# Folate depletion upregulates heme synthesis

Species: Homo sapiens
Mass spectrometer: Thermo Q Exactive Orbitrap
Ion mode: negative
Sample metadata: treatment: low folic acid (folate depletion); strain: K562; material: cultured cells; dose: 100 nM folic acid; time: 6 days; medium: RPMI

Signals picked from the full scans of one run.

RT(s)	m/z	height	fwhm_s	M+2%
180	291.035	6.8e6	18	3
180	129.019	3.3e6	13	-
180	165.019	9.2e5	19	-
182	186.041	7.8e6	28	-
182	142.051	6.6e6	13	-
182	262.056	1.4e6	15	-
182	157.066	1.3e6	13	-
183	232.046	4.1e6	13	-
184	121.029	1.0e6	15	-
184	171.030	9.6e5	15	-
187	174.041	1.8e7	15	2
187	353.049	3.5e6	14	8
187	297.073	1.9e6	15	5
187	256.046	1.8e6	14	-
187	243.014	1.2e6	16	-
188	290.091	1.4e6	16	-
189	284.077	5.3e6	15	-
189	158.009	3.8e6	15	-
191	169.014	2.7e6	32	-
191	228.015	9.5e5	12	-
193	215.020	5.7e7	15	1
193	152.983	2.7e7	15	1
193	185.009	2.5e7	15	6
193	124.988	1.8e6	17	-
193	130.998	1.0e6	15	-
194	283.057	2.0e6	15	-
195	111.009	3.0e7	15	-
195	299.041	2.3e6	14	3
195	143.035	2.3e6	15	-
195	159.030	1.4e6	15	-
197	187.025	2.6e8	19	1
197	385.041	1.6e6	6	-
199	187.018	1.2e6	11	-
199	151.051	1.1e6	24	-
199	204.981	9.7e5	11	-
199	140.035	9.6e5	17	-
202	202.035	1.4e6	17	-
202	292.067	1.3e6	32	-
204	313.056	1.0e6	16	-
206	117.019	1.9e7	13	1
206	327.036	1.6e7	17	-
206	161.009	1.3e7	13	-
206	135.030	9.1e6	13	-
206	71.014	4.7e6	13	-
206	135.056	2.3e6	17	-
206	99.009	2.2e6	13	-
206	241.035	9.1e5	14	-
208	259.046	4.1e7	16	2
208	89.024	2.2e7	9	1
208	288.072	1.6e6	20	-
208	219.014	1.3e6	13	-
208	108.009	1.1e6	9	-
210	212.020	1.1e7	13	1
210	153.067	5.6e6	13	-
210	123.056	4.5e6	15	-
210	179.994	2.3e6	17	-
212	121.041	4.2e6	17	-
212	133.041	1.4e6	17	-
212	154.014	9.9e5	13	-
213	222.041	1.3e6	17	-
214	217.035	4.0e6	15	-
214	168.066	7.9e5	13	-
216	316.067	1.9e6	17	4
217	81.046	9.4e5	13	-
219	111.056	5.9e6	13	-
219	160.025	2.4e6	17	-
219	151.999	2.2e6	17	-
219	135.056	2.1e6	13	-
219	250.057	1.8e6	27	-
219	184.025	1.3e6	17	-
219	175.025	9.3e5	50	-
221	213.040	8.3e5	24	-
221	228.051	8.2e5	21	-
222	281.078	8.6e5	23	-
224	381.067	1.2e6	23	-
227	152.983	7.3e6	19	1
227	124.988	5.5e6	17	-
227	94.981	3.7e6	60	-
227	185.016	8.9e5	15	-
230	185.009	2.3e8	19	1
230	144.030	2.6e6	9	-
230	145.014	1.4e6	9	-
232	288.036	2.0e6	21	4
238	127.004	1.7e7	19	1
238	112.004	8.4e5	22	-
240	220.046	3.5e6	22	-
240	273.025	1.9e6	21	-
240	143.035	8.6e5	24	-
240	258.062	7.9e5	45	-
242	75.009	6.3e6	6	-
247	103.004	7.6e6	9	-
247	156.030	3.9e6	28	-
247	215.020	1.2e6	26	-
247	199.036	1.1e6	26	-
247	200.020	1.0e6	28	-
251	178.051	2.9e6	28	-
251	130.998	2.1e6	9	-
251	251.067	1.0e6	24	-
253	103.004	2.0e7	6	-
256	226.036	8.2e5	18	-
257	385.041	1.2e6	3	-
258	75.009	5.5e7	26	-
258	327.036	3.7e6	3	3
258	245.030	2.5e6	13	2
260	319.067	2.3e6	28	-
260	247.046	2.2e6	23	-
260	141.067	8.4e5	15	-
262	130.998	5.2e6	11	-
264	89.024	4.0e6	6	-
264	72.993	4.0e6	6	-
264	104.007	9.2e5	19	-
266	215.067	4.4e6	19	-
266	422.094	2.2e6	18	5
267	269.030	8.0e5	10	-
268	89.024	1.8e7	9	1
268	72.993	1.8e7	9	-
268	218.103	1.6e7	13	1
268	133.014	7.3e6	11	-
268	275.021	4.1e6	7	2
268	126.020	3.9e6	13	-
268	158.046	3.5e6	13	-
268	74.001	2.2e6	11	-
268	216.051	1.5e6	19	-
268	115.003	1.1e6	6	-
268	308.992	1.0e6	9	4
268	274.025	1.0e6	7	45
270	221.066	1.8e6	16	-
271	243.081	3.0e6	12	4
271	145.014	2.0e6	13	-
271	289.037	2.0e6	9	-
271	198.041	1.2e6	15	-
273	147.030	5.2e6	13	-
273	71.014	1.5e6	13	-
273	117.019	1.3e6	15	-
273	190.035	1.3e6	17	-
273	87.009	9.8e5	15	-
273	221.030	8.0e5	12	-
275	300.072	5.3e6	15	2
275	335.062	4.1e6	15	3
275	384.057	3.2e6	24	-
275	390.068	1.9e6	23	7
275	129.019	1.8e6	26	-
275	186.048	1.3e6	17	-
277	186.041	2.7e8	15	1
277	327.036	2.5e7	13	2
277	157.014	9.8e6	19	1
277	187.024	9.3e6	19	1
277	142.014	3.5e6	19	-
277	172.025	1.8e6	19	-
277	114.019	9.6e5	24	-
279	204.051	4.3e6	19	-
279	395.071	3.4e6	14	3
279	250.057	2.1e6	19	3
279	186.050	1.9e6	15	-
279	218.030	9.0e5	19	-
284	137.036	8.2e5	9	-
288	214.036	2.7e7	17	1
288	164.072	9.2e6	15	-
288	200.020	7.8e6	17	1
288	170.046	4.0e6	17	-
289	277.020	8.5e5	14	-
290	137.035	2.3e6	13	-
290	174.099	1.4e6	17	-
292	94.981	3.9e6	82	-
292	319.067	1.3e6	25	-
294	139.015	8.1e5	17	-
296	173.009	1.4e6	19	-
299	244.046	4.0e6	20	2
299	210.041	9.1e5	39	-
301	202.036	7.7e6	30	1
301	239.067	2.0e6	26	-
303	213.040	2.2e7	22	1
303	130.051	5.3e6	26	-
303	98.025	3.0e6	26	-
303	169.014	2.4e6	33	-
303	229.035	1.8e6	27	-
303	288.072	8.5e5	29	-
305	181.014	9.0e6	24	-
305	211.025	7.8e6	26	3
305	316.067	1.7e6	35	3
305	275.041	8.9e5	33	-
306	360.057	5.0e6	27	-
307	123.020	8.4e5	17	-
309	355.031	3.9e6	26	3
310	315.083	2.9e6	27	2
310	145.062	1.7e6	26	-
312	293.051	8.4e5	24	16
314	159.041	8.4e5	26	-
318	89.024	2.5e6	9	-
318	171.077	1.4e6	15	-
320	243.051	2.2e6	25	-
320	250.057	2.1e6	29	-
320	415.052	1.1e6	69	4
320	246.062	9.6e5	17	-
323	191.020	1.0e6	28	-
325	147.030	3.1e6	15	-
327	130.087	2.5e7	17	-
327	327.036	2.4e6	4	-
327	137.104	1.1e6	17	-
327	385.041	9.9e5	4	-
